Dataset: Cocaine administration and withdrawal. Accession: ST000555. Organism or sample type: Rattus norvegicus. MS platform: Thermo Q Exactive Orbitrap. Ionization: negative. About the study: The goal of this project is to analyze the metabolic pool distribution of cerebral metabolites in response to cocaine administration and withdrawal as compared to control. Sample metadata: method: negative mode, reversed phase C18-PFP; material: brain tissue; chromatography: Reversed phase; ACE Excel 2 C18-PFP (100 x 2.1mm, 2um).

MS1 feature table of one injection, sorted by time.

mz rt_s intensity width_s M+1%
830.6 355 1.1e4 4 -
683.2 355 9.9e3 5 -
726.0 355 9.9e3 3 -
941.2 355 9.8e3 5 -
476.4 355 9.2e3 6 -
493.4 355 8.0e3 4 -
971.1 355 6.0e3 2 -
976.7 356 2.1e4 7 -
903.5 356 1.9e4 3 -
309.3 356 1.8e4 2 -
909.6 356 1.5e4 4 -
867.6 356 1.4e4 5 -
699.5 356 1.3e4 4 -
783.2 356 1.1e4 3 -
964.2 356 1.1e4 2 -
828.9 356 1.1e4 4 -
915.0 356 9.1e3 4 -
796.8 356 7.7e3 8 -
894.8 356 7.7e3 6 -
850.5 356 7.6e3 6 -
983.3 356 6.7e3 4 -
323.3 356 6.5e3 3 -
265.2 356 5.7e3 6 -
629.6 356 3.7e4 9 -
818.2 356 3.2e4 12 -
578.0 356 1.2e4 2 39
733.6 356 1.1e4 9 -
907.6 356 1.1e4 3 -
338.4 356 8.7e3 3 -
892.8 357 2.7e4 3 -
929.2 357 2.2e4 8 -
397.8 357 1.2e4 5 -
712.5 357 8.0e3 8 -
947.8 357 5.9e3 4 -
656.9 357 2.7e4 6 -
895.9 357 1.4e4 6 60
838.6 357 9.9e3 5 -
619.1 357 8.9e3 3 -
667.6 357 8.9e3 3 -
797.5 357 7.8e3 2 -
